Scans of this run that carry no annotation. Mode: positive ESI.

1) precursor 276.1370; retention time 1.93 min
115.055 = 87; 134.941 = 74; 144.082 = 82; 152.950 = 67; 158.927 = 100; 159.093 = 99; 160.095 = 75; 160.990 = 67; 170.058 = 52; 180.949 = 84; 195.026 = 49; 199.929 = 55; 205.080 = 58; 213.923 = 81; 214.928 = 66; 230.952 = 78; 234.957 = 54; 245.928 = 50

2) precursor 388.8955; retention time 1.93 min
132.103 = 71; 149.025 = 74; 167.082 = 66; 171.120 = 59; 195.079 = 47; 197.133 = 45; 203.107 = 73; 213.081 = 71; 231.096 = 69; 239.939 = 50; 243.139 = 100; 259.095 = 57; 260.857 = 47; 285.855 = 48; 312.909 = 81; 324.962 = 47; 360.199 = 52; 370.881 = 68

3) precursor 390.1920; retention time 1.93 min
129.067 = 32; 149.026 = 100; 159.115 = 23; 195.079 = 34; 229.120 = 29; 231.101 = 46; 240.972 = 28; 241.084 = 26; 243.136 = 46; 259.095 = 44; 284.860 = 23; 290.979 = 25; 294.907 = 31; 309.190 = 38; 312.909 = 26; 342.853 = 24; 343.417 = 25; 360.251 = 23

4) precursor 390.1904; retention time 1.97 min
102.058 = 75; 110.077 = 49; 129.105 = 70; 149.024 = 100; 159.080 = 65; 189.124 = 55; 195.075 = 57; 197.080 = 45; 197.132 = 62; 209.133 = 39; 225.122 = 39; 276.893 = 49; 278.899 = 41; 288.884 = 40; 312.906 = 47; 320.885 = 42; 340.414 = 46; 354.898 = 64

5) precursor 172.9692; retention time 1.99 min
88.953 = 34; 106.964 = 36; 108.998 = 23; 116.933 = 57; 117.962 = 18; 124.976 = 28; 126.971 = 19; 133.978 = 68; 134.941 = 50; 138.953 = 74; 140.962 = 19; 145.955 = 20; 150.013 = 26; 151.991 = 20; 152.955 = 32; 154.955 = 18; 156.963 = 100; 172.973 = 18

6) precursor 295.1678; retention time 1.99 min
134.944 = 100; 152.957 = 68; 164.924 = 59; 176.903 = 54; 198.093 = 54; 209.957 = 48; 215.885 = 49; 221.944 = 56; 227.118 = 56; 234.948 = 66; 237.019 = 56; 240.929 = 63; 250.925 = 54; 252.121 = 53; 260.896 = 65; 270.122 = 48; 276.898 = 60; 279.923 = 60

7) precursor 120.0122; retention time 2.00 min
100.000 = 50; 116.934 = 100

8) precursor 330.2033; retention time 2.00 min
110.073 = 56; 179.112 = 59; 188.990 = 58; 196.042 = 57; 201.952 = 63; 213.888 = 83; 214.054 = 61; 227.886 = 58; 228.903 = 62; 229.147 = 57; 246.934 = 59; 251.225 = 64; 263.898 = 66; 270.921 = 66; 271.996 = 57; 275.906 = 61; 290.916 = 59; 294.919 = 100

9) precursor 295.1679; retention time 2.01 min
95.049 = 48; 111.058 = 49; 116.931 = 90; 121.083 = 53; 129.998 = 55; 134.034 = 56; 135.035 = 51; 136.073 = 52; 207.089 = 59; 224.030 = 49; 239.919 = 59; 260.918 = 94; 269.921 = 100; 270.907 = 50; 271.907 = 50; 276.134 = 53; 276.915 = 62; 293.074 = 49

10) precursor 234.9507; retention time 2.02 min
121.997 = 42; 126.970 = 42; 148.074 = 42; 159.095 = 53; 168.926 = 70; 186.933 = 73; 192.956 = 65; 193.044 = 45; 195.001 = 46; 200.934 = 73; 202.048 = 45; 204.918 = 47; 204.949 = 45; 206.946 = 42; 208.930 = 71; 216.946 = 100; 218.940 = 90; 232.937 = 48

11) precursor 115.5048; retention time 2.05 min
89.954 = 85; 107.980 = 100; 110.975 = 68

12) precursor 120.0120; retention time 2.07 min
91.054 = 21; 106.067 = 28; 116.935 = 100

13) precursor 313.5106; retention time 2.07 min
120.079 = 41; 195.089 = 47; 199.974 = 34; 214.920 = 47; 215.140 = 50; 215.901 = 33; 259.904 = 36; 261.086 = 37; 266.130 = 45; 271.919 = 34; 272.137 = 51; 273.896 = 48; 274.902 = 33; 276.908 = 44; 279.897 = 35; 294.920 = 100; 296.915 = 35; 300.900 = 34

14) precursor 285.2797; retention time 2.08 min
110.076 = 71; 111.077 = 53; 160.070 = 54; 162.103 = 56; 167.913 = 51; 174.960 = 56; 182.097 = 66; 182.987 = 57; 199.929 = 56; 219.912 = 56; 231.948 = 62; 241.900 = 51; 252.935 = 75; 253.907 = 64; 260.914 = 100; 261.918 = 51; 263.907 = 80; 268.965 = 52

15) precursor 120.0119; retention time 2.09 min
97.992 = 56; 116.935 = 100; 117.938 = 51

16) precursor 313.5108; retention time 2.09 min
107.054 = 44; 129.105 = 45; 215.141 = 44; 215.887 = 42; 221.932 = 41; 242.901 = 42; 260.920 = 43; 261.887 = 60; 271.041 = 42; 272.139 = 51; 276.913 = 100; 278.905 = 72; 288.928 = 45; 291.145 = 44; 294.921 = 76; 296.923 = 54; 299.910 = 40; 300.020 = 42

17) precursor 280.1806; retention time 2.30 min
110.072 = 100; 112.042 = 37; 130.066 = 37; 134.052 = 36; 136.076 = 39; 165.903 = 36; 170.968 = 55; 174.926 = 41; 176.091 = 39; 187.137 = 37; 188.042 = 40; 201.930 = 39; 214.908 = 39; 216.919 = 37; 217.137 = 37; 219.086 = 41; 232.102 = 40; 265.033 = 37

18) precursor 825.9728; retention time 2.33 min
203.048 = 30; 207.106 = 30; 365.137 = 31; 370.668 = 32; 486.971 = 33; 586.241 = 22; 603.022 = 28; 612.171 = 19; 654.980 = 32; 683.126 = 34; 696.891 = 35; 709.721 = 23; 712.683 = 30; 764.627 = 26; 791.203 = 18; 823.022 = 23; 824.370 = 22; 825.972 = 100

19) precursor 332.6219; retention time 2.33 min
112.095 = 91; 114.061 = 91; 129.101 = 88; 136.077 = 100; 161.079 = 66; 212.949 = 65; 235.129 = 67; 260.930 = 74; 263.164 = 68; 269.919 = 71; 273.906 = 89; 292.907 = 70; 293.087 = 67; 298.977 = 77; 304.890 = 66; 308.900 = 72; 315.093 = 66; 329.197 = 78

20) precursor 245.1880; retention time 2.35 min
97.996 = 46; 118.068 = 100; 120.092 = 50; 136.936 = 46; 139.999 = 47; 142.068 = 47; 144.086 = 51; 146.058 = 81; 151.918 = 53; 152.957 = 52; 160.080 = 54; 185.900 = 46; 202.948 = 47; 208.935 = 53; 216.935 = 46; 221.922 = 50; 239.945 = 59; 240.934 = 54

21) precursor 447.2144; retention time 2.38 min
115.085 = 40; 129.102 = 100; 132.104 = 92; 143.084 = 48; 172.066 = 40; 197.132 = 55; 201.089 = 60; 203.104 = 42; 217.081 = 76; 231.094 = 40; 243.127 = 57; 245.080 = 82; 254.062 = 40; 257.937 = 43; 266.952 = 64; 272.088 = 40; 351.034 = 40; 386.853 = 45

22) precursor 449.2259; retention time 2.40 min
98.059 = 45; 116.070 = 49; 132.105 = 100; 143.094 = 48; 155.084 = 61; 171.076 = 78; 182.068 = 43; 197.132 = 62; 199.071 = 43; 201.079 = 59; 201.129 = 50; 243.186 = 44; 281.063 = 42; 284.125 = 43; 287.017 = 47; 288.989 = 49; 356.852 = 42; 430.349 = 52

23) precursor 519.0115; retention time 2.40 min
243.137 = 47; 244.097 = 34; 336.401 = 34; 366.873 = 38; 377.810 = 33; 384.052 = 36; 389.417 = 35; 395.488 = 41; 410.353 = 34; 442.488 = 50; 445.172 = 31; 451.493 = 59; 458.055 = 34; 480.483 = 32; 489.491 = 35; 507.505 = 100; 507.999 = 63; 517.336 = 88

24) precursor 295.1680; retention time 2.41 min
103.056 = 33; 119.050 = 42; 120.081 = 100; 121.083 = 24; 123.045 = 32; 130.089 = 42; 136.074 = 42; 182.083 = 32; 185.030 = 23; 186.094 = 48; 203.916 = 23; 212.926 = 34; 230.939 = 29; 232.105 = 22; 234.894 = 25; 234.962 = 26; 260.915 = 36; 279.088 = 42

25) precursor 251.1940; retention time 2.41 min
110.073 = 15; 129.103 = 100; 147.112 = 32; 155.918 = 15; 158.931 = 22; 164.931 = 16; 166.917 = 16; 182.934 = 26; 186.925 = 23; 191.943 = 16; 193.952 = 15; 199.929 = 23; 200.952 = 15; 204.019 = 15; 216.933 = 25; 219.937 = 19; 227.124 = 16; 234.952 = 72

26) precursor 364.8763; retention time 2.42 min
129.104 = 83; 136.078 = 33; 141.103 = 45; 159.116 = 32; 161.091 = 28; 171.077 = 34; 199.110 = 81; 219.081 = 70; 226.157 = 49; 243.904 = 26; 244.167 = 100; 245.093 = 27; 268.137 = 35; 279.085 = 26; 297.197 = 35; 300.055 = 26; 303.786 = 33; 349.179 = 27

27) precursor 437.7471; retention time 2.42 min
127.088 = 96; 129.103 = 80; 155.084 = 73; 156.091 = 77; 223.110 = 100; 228.099 = 69; 240.136 = 67; 287.142 = 65; 299.917 = 75; 302.120 = 77; 308.912 = 64; 312.805 = 65; 332.300 = 74; 338.932 = 72; 350.382 = 77; 375.662 = 68; 398.467 = 72; 428.255 = 83

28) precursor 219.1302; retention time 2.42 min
95.063 = 51; 97.993 = 86; 103.053 = 42; 107.051 = 45; 110.074 = 84; 120.082 = 55; 125.986 = 43; 132.996 = 42; 134.943 = 54; 147.960 = 44; 152.953 = 74; 156.121 = 52; 169.946 = 49; 178.998 = 49; 193.952 = 44; 199.996 = 100; 200.949 = 56; 207.126 = 43

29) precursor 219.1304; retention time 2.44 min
93.044 = 46; 109.075 = 19; 110.072 = 100; 113.970 = 19; 120.079 = 19; 128.990 = 20; 130.989 = 21; 131.982 = 20; 138.061 = 20; 152.954 = 20; 157.085 = 19; 166.067 = 23; 166.938 = 20; 170.966 = 21; 176.930 = 21; 191.940 = 21; 200.949 = 26; 212.955 = 22

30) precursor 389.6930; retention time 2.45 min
147.121 = 43; 149.024 = 100; 192.094 = 47; 199.108 = 57; 206.122 = 45; 215.141 = 70; 227.098 = 67; 240.136 = 59; 251.117 = 50; 294.093 = 51; 294.905 = 57; 308.906 = 57; 320.137 = 68; 339.145 = 48; 346.903 = 44; 348.011 = 43; 354.179 = 62; 356.148 = 58

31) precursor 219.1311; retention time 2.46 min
97.989 = 17; 105.035 = 13; 110.071 = 100; 115.091 = 13; 120.081 = 26; 128.992 = 20; 129.101 = 13; 148.059 = 14; 154.999 = 15; 158.972 = 14; 162.103 = 20; 181.115 = 13; 182.935 = 14; 184.084 = 14; 192.948 = 14; 199.999 = 14; 209.107 = 14; 217.111 = 14

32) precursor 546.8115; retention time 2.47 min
226.162 = 40; 228.102 = 38; 243.127 = 49; 323.844 = 36; 361.177 = 61; 393.122 = 38; 402.042 = 37; 413.079 = 38; 424.482 = 37; 427.279 = 39; 429.256 = 37; 433.768 = 69; 438.713 = 41; 451.252 = 38; 484.856 = 36; 486.185 = 40; 511.247 = 39; 546.813 = 100

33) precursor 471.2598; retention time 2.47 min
167.049 = 13; 172.107 = 18; 186.089 = 39; 186.127 = 12; 215.142 = 100; 216.147 = 18; 229.138 = 19; 239.150 = 12; 257.127 = 14; 325.246 = 12; 326.205 = 19; 333.662 = 12; 337.088 = 14; 338.734 = 14; 365.959 = 13; 400.998 = 13; 409.797 = 16; 453.146 = 13

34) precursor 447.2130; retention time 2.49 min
108.046 = 36; 119.080 = 38; 129.103 = 84; 132.103 = 67; 136.036 = 49; 143.118 = 47; 159.080 = 35; 185.101 = 41; 185.128 = 67; 197.139 = 32; 210.075 = 36; 217.085 = 47; 245.085 = 100; 260.106 = 35; 262.000 = 33; 267.113 = 40; 289.050 = 34; 365.087 = 34

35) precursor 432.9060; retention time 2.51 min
110.072 = 56; 129.103 = 40; 130.087 = 60; 132.103 = 93; 143.118 = 100; 145.101 = 40; 166.054 = 93; 173.095 = 75; 173.129 = 42; 201.124 = 46; 203.104 = 80; 229.128 = 38; 243.137 = 74; 244.135 = 37; 245.079 = 42; 265.123 = 85; 322.186 = 43; 365.192 = 70

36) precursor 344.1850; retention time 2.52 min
129.104 = 74; 132.105 = 47; 136.072 = 56; 145.050 = 43; 185.091 = 78; 211.112 = 39; 229.156 = 100; 238.153 = 44; 242.049 = 41; 264.120 = 37; 265.922 = 37; 270.128 = 41; 270.920 = 41; 281.768 = 39; 295.888 = 38; 299.903 = 65; 303.994 = 38; 306.181 = 39

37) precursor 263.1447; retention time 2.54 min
99.084 = 35; 120.084 = 87; 134.945 = 58; 140.117 = 51; 144.081 = 100; 146.057 = 34; 152.112 = 35; 158.007 = 35; 159.094 = 60; 188.069 = 82; 191.075 = 39; 198.104 = 34; 198.933 = 53; 203.914 = 35; 226.093 = 35; 234.950 = 59; 236.945 = 48; 248.940 = 40

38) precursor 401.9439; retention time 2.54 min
110.072 = 26; 112.051 = 32; 118.087 = 29; 129.102 = 39; 136.060 = 29; 185.128 = 35; 187.108 = 43; 212.108 = 26; 214.120 = 25; 229.156 = 100; 243.141 = 24; 267.110 = 25; 324.135 = 28; 329.122 = 66; 330.938 = 24; 331.225 = 25; 338.137 = 27; 345.086 = 23

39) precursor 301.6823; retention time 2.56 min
110.072 = 29; 112.086 = 35; 120.082 = 44; 129.104 = 100; 130.107 = 27; 132.104 = 30; 136.075 = 32; 143.116 = 33; 163.091 = 29; 204.136 = 28; 208.070 = 28; 222.065 = 26; 227.100 = 35; 244.167 = 27; 250.123 = 56; 254.128 = 32; 263.899 = 29; 296.128 = 26

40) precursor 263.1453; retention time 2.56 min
104.051 = 42; 110.071 = 100; 115.999 = 34; 120.082 = 50; 130.062 = 25; 132.081 = 45; 146.062 = 62; 152.070 = 25; 171.087 = 34; 172.063 = 26; 176.090 = 26; 182.938 = 29; 188.075 = 44; 198.934 = 33; 200.926 = 41; 221.105 = 32; 234.951 = 50; 252.958 = 29

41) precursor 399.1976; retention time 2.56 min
129.105 = 100; 136.060 = 44; 136.076 = 43; 199.180 = 39; 212.112 = 44; 226.158 = 51; 229.156 = 96; 230.164 = 41; 237.080 = 37; 237.123 = 45; 244.167 = 47; 302.175 = 43; 338.122 = 43; 379.836 = 39; 381.160 = 40; 382.139 = 48; 385.127 = 39; 397.203 = 46

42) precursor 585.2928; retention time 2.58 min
127.087 = 76; 136.064 = 18; 152.057 = 26; 155.081 = 100; 169.135 = 19; 224.141 = 26; 252.138 = 88; 253.136 = 22; 323.207 = 82; 324.210 = 24; 351.209 = 44; 410.246 = 22; 431.221 = 27; 454.230 = 22; 469.192 = 20; 528.273 = 23; 538.241 = 18; 585.298 = 27

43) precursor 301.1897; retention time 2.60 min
110.073 = 20; 120.080 = 29; 129.104 = 100; 132.107 = 21; 136.076 = 21; 183.124 = 20; 187.142 = 18; 195.113 = 19; 200.152 = 27; 213.088 = 37; 224.134 = 18; 227.112 = 21; 240.135 = 63; 255.114 = 22; 260.200 = 19; 271.152 = 19; 272.137 = 81; 289.169 = 37

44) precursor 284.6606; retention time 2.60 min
103.054 = 14; 118.087 = 14; 119.089 = 14; 124.088 = 42; 129.103 = 20; 180.078 = 16; 181.108 = 16; 209.104 = 20; 227.112 = 20; 235.122 = 37; 237.102 = 23; 241.131 = 18; 245.099 = 17; 253.126 = 25; 263.116 = 60; 264.111 = 19; 281.128 = 100; 282.133 = 19

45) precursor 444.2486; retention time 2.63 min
110.074 = 28; 113.072 = 25; 127.087 = 23; 129.066 = 37; 129.104 = 31; 136.063 = 27; 141.072 = 17; 143.082 = 52; 152.057 = 48; 155.080 = 19; 171.077 = 39; 183.115 = 20; 183.150 = 26; 187.108 = 21; 188.105 = 34; 209.095 = 22; 213.088 = 17; 229.157 = 100

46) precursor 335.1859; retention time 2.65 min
102.056 = 11; 110.072 = 8; 120.067 = 37; 124.087 = 12; 129.103 = 14; 136.076 = 12; 209.104 = 12; 212.127 = 10; 235.122 = 21; 237.101 = 7; 253.134 = 10; 263.117 = 20; 264.103 = 9; 281.127 = 100; 282.128 = 12; 292.142 = 7; 310.155 = 11; 320.139 = 35

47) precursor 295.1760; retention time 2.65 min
104.054 = 20; 110.073 = 31; 120.080 = 19; 126.128 = 10; 129.104 = 37; 130.069 = 12; 130.089 = 22; 132.081 = 11; 147.116 = 27; 156.079 = 11; 167.086 = 11; 175.089 = 12; 187.145 = 56; 226.163 = 10; 227.149 = 10; 240.141 = 11; 244.168 = 100; 245.169 = 16

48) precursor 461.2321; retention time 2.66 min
129.104 = 39; 132.105 = 46; 156.077 = 40; 173.093 = 64; 183.111 = 43; 199.109 = 41; 201.088 = 47; 201.123 = 100; 215.139 = 74; 217.121 = 58; 228.145 = 42; 229.161 = 49; 230.154 = 37; 243.142 = 46; 326.142 = 66; 332.183 = 42; 443.260 = 38; 459.197 = 37

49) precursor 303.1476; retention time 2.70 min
119.051 = 38; 120.084 = 40; 126.055 = 45; 129.104 = 59; 130.088 = 41; 136.076 = 100; 140.083 = 37; 143.120 = 69; 165.063 = 43; 171.116 = 38; 173.090 = 45; 211.110 = 39; 230.934 = 36; 240.141 = 43; 253.122 = 42; 254.135 = 34; 268.118 = 35; 295.139 = 49

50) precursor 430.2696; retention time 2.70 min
110.073 = 89; 118.088 = 68; 124.090 = 36; 127.050 = 41; 129.103 = 100; 131.118 = 42; 156.075 = 38; 156.106 = 43; 157.061 = 40; 171.078 = 42; 176.088 = 36; 203.102 = 40; 208.098 = 41; 217.116 = 50; 225.122 = 43; 254.157 = 36; 263.119 = 37; 298.139 = 43

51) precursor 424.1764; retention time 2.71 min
110.072 = 32; 119.049 = 23; 120.081 = 100; 129.105 = 48; 130.052 = 19; 136.077 = 32; 143.082 = 21; 155.084 = 20; 165.054 = 22; 166.087 = 38; 169.136 = 19; 177.101 = 20; 229.160 = 22; 231.101 = 22; 235.123 = 21; 274.111 = 20; 277.118 = 20; 345.171 = 24

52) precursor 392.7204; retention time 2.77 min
120.082 = 46; 129.104 = 92; 136.074 = 38; 143.043 = 32; 143.118 = 37; 149.024 = 100; 171.078 = 31; 189.125 = 32; 203.102 = 36; 215.138 = 39; 217.087 = 42; 235.123 = 31; 245.116 = 37; 269.140 = 32; 274.121 = 44; 294.148 = 36; 335.662 = 44; 371.208 = 33

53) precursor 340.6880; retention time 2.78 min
103.054 = 26; 110.072 = 49; 120.083 = 68; 129.103 = 100; 130.106 = 23; 143.075 = 24; 147.116 = 52; 156.079 = 26; 166.086 = 30; 201.130 = 45; 217.111 = 24; 224.099 = 29; 226.120 = 33; 228.137 = 28; 279.157 = 24; 286.191 = 24; 315.203 = 24; 335.738 = 28

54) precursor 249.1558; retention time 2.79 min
96.082 = 8; 110.025 = 15; 113.106 = 10; 124.039 = 10; 124.076 = 9; 127.088 = 10; 129.103 = 100; 130.105 = 15; 139.089 = 14; 141.104 = 9; 147.112 = 9; 156.103 = 13; 166.088 = 8; 213.127 = 8; 240.139 = 21; 241.125 = 11; 241.159 = 8; 243.173 = 7

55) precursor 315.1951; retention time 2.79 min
110.072 = 65; 120.081 = 100; 129.103 = 66; 130.086 = 37; 152.072 = 24; 166.085 = 27; 187.107 = 21; 197.135 = 24; 201.128 = 27; 209.140 = 60; 210.142 = 39; 224.113 = 23; 237.136 = 49; 252.131 = 24; 263.138 = 30; 270.130 = 23; 273.893 = 22; 299.164 = 25

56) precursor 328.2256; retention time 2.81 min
103.053 = 16; 110.072 = 55; 120.081 = 100; 121.083 = 13; 129.101 = 20; 136.074 = 20; 155.082 = 11; 192.097 = 11; 201.124 = 12; 202.052 = 11; 215.140 = 32; 229.157 = 35; 230.159 = 14; 241.077 = 13; 242.049 = 13; 242.200 = 12; 284.101 = 15; 288.942 = 11

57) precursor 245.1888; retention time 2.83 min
109.991 = 41; 110.074 = 100; 111.092 = 39; 118.066 = 39; 120.081 = 62; 121.029 = 40; 136.008 = 43; 137.994 = 40; 143.998 = 69; 154.073 = 41; 155.975 = 39; 176.903 = 51; 201.135 = 57; 218.065 = 43; 226.189 = 44; 228.184 = 46; 231.015 = 40; 241.084 = 46

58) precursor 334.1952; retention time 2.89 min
102.056 = 13; 120.082 = 27; 129.066 = 20; 129.104 = 100; 130.107 = 15; 136.077 = 13; 166.088 = 20; 188.072 = 13; 197.130 = 59; 215.141 = 16; 222.127 = 13; 229.153 = 15; 239.116 = 22; 240.136 = 36; 258.149 = 11; 277.161 = 13; 294.181 = 24; 322.154 = 14

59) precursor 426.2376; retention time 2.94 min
110.074 = 97; 120.081 = 42; 129.104 = 75; 150.080 = 35; 187.110 = 41; 199.185 = 100; 201.123 = 46; 217.080 = 43; 235.110 = 35; 243.135 = 47; 244.169 = 43; 254.156 = 36; 325.206 = 36; 372.192 = 35; 392.684 = 42; 404.214 = 46; 407.220 = 35; 419.182 = 42

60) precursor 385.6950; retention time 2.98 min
110.070 = 28; 120.084 = 56; 129.067 = 22; 129.106 = 24; 130.103 = 21; 132.104 = 41; 136.077 = 32; 167.092 = 21; 173.132 = 31; 189.089 = 22; 201.123 = 29; 215.143 = 99; 216.142 = 42; 229.156 = 100; 249.167 = 24; 278.158 = 24; 279.102 = 47; 370.109 = 21

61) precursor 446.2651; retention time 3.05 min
120.082 = 65; 129.104 = 42; 136.077 = 46; 155.120 = 58; 156.078 = 38; 157.062 = 37; 159.092 = 31; 173.129 = 100; 174.090 = 57; 184.073 = 88; 202.084 = 82; 203.087 = 33; 215.139 = 47; 243.138 = 26; 245.186 = 31; 269.165 = 77; 270.166 = 27; 287.172 = 48

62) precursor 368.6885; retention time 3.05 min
102.056 = 25; 114.056 = 37; 120.081 = 100; 129.101 = 27; 130.065 = 33; 136.076 = 30; 159.094 = 35; 160.094 = 32; 166.088 = 67; 177.099 = 27; 186.125 = 24; 197.128 = 29; 201.091 = 27; 201.123 = 28; 240.130 = 32; 301.120 = 35; 324.132 = 25; 366.142 = 25

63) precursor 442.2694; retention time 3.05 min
110.072 = 19; 113.070 = 15; 115.089 = 16; 120.082 = 50; 129.103 = 41; 132.106 = 14; 136.078 = 30; 159.093 = 15; 186.124 = 18; 187.106 = 13; 200.140 = 16; 201.125 = 16; 215.141 = 100; 216.143 = 18; 226.152 = 16; 229.156 = 28; 235.110 = 27; 283.180 = 16

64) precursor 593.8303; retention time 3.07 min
129.104 = 70; 132.103 = 63; 217.129 = 52; 229.121 = 93; 230.122 = 88; 258.110 = 56; 272.131 = 55; 397.202 = 65; 483.328 = 69; 521.294 = 68; 526.278 = 52; 535.289 = 100; 535.791 = 52; 576.261 = 52; 585.326 = 52; 585.824 = 85; 591.305 = 55; 593.829 = 95

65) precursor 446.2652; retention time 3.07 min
102.055 = 49; 110.075 = 37; 113.072 = 48; 115.088 = 100; 120.082 = 82; 129.104 = 69; 130.065 = 42; 143.083 = 41; 155.083 = 38; 173.130 = 43; 184.075 = 55; 186.125 = 55; 201.126 = 88; 202.082 = 42; 221.133 = 58; 226.159 = 40; 244.154 = 40; 269.164 = 60

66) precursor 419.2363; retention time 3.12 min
110.071 = 17; 115.087 = 17; 120.082 = 49; 124.088 = 64; 129.102 = 44; 130.104 = 23; 135.059 = 21; 136.076 = 90; 142.063 = 16; 143.118 = 100; 150.060 = 35; 155.083 = 38; 171.114 = 43; 173.093 = 16; 188.069 = 19; 274.080 = 17; 282.117 = 18; 284.124 = 38

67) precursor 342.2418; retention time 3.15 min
110.004 = 14; 110.072 = 39; 112.093 = 14; 120.084 = 17; 129.103 = 54; 136.078 = 15; 167.095 = 17; 183.149 = 18; 187.080 = 15; 195.149 = 15; 207.084 = 13; 229.155 = 100; 230.158 = 16; 239.115 = 41; 242.202 = 18; 244.085 = 14; 259.163 = 16; 260.122 = 14

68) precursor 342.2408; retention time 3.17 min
120.082 = 84; 126.120 = 38; 130.091 = 35; 147.049 = 33; 162.103 = 40; 183.153 = 47; 200.095 = 36; 200.766 = 36; 211.151 = 37; 225.177 = 34; 226.159 = 35; 229.158 = 100; 239.116 = 76; 243.136 = 51; 247.075 = 37; 256.119 = 39; 276.127 = 40; 298.117 = 36

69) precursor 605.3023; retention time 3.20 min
129.103 = 19; 166.085 = 17; 200.142 = 43; 201.124 = 32; 215.148 = 16; 228.137 = 23; 229.122 = 38; 230.079 = 36; 243.134 = 19; 325.156 = 13; 343.166 = 100; 344.157 = 18; 360.167 = 13; 400.119 = 16; 411.228 = 21; 417.179 = 15; 428.254 = 22; 456.245 = 14

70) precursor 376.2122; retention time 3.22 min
120.081 = 95; 129.105 = 60; 136.074 = 52; 141.101 = 64; 187.148 = 46; 198.965 = 61; 215.142 = 57; 217.083 = 88; 227.118 = 52; 229.122 = 48; 229.155 = 100; 230.158 = 47; 245.081 = 54; 252.113 = 63; 278.148 = 61; 294.901 = 45; 357.657 = 79; 370.729 = 44

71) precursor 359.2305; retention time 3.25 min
110.071 = 27; 120.080 = 40; 129.103 = 36; 132.105 = 48; 136.076 = 28; 143.117 = 100; 147.113 = 32; 171.115 = 35; 187.112 = 26; 188.117 = 42; 189.126 = 32; 201.126 = 74; 215.141 = 57; 226.120 = 32; 227.103 = 40; 229.114 = 29; 338.913 = 26; 341.222 = 32

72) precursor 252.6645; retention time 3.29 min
102.054 = 31; 117.999 = 31; 120.083 = 100; 129.101 = 55; 143.055 = 35; 148.055 = 30; 154.957 = 31; 164.968 = 31; 178.979 = 35; 183.911 = 43; 185.063 = 31; 188.088 = 32; 190.048 = 31; 194.924 = 38; 220.943 = 30; 232.967 = 36; 234.945 = 82; 239.939 = 42

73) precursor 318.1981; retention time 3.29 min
110.072 = 45; 120.082 = 100; 129.102 = 63; 143.120 = 32; 157.135 = 82; 159.094 = 36; 166.066 = 56; 170.060 = 53; 181.111 = 47; 183.111 = 34; 208.127 = 56; 214.125 = 37; 219.092 = 34; 227.175 = 40; 235.122 = 75; 306.158 = 39; 310.128 = 44; 314.927 = 42

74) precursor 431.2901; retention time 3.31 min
110.072 = 12; 120.084 = 16; 129.104 = 13; 132.102 = 8; 143.119 = 6; 173.131 = 100; 174.133 = 13; 188.071 = 6; 198.133 = 7; 201.126 = 36; 202.126 = 7; 229.123 = 10; 229.155 = 23; 231.173 = 14; 235.115 = 7; 280.133 = 7; 338.144 = 6; 355.147 = 6

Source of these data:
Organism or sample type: Homo sapiens
Instrument: maXis
Preparation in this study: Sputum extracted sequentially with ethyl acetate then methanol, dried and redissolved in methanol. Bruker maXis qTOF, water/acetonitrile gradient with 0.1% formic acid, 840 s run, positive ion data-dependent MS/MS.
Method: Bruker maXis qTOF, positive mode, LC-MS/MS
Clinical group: cystic fibrosis
Material: sputum
Extract: ethyl acetate then methanol
Project: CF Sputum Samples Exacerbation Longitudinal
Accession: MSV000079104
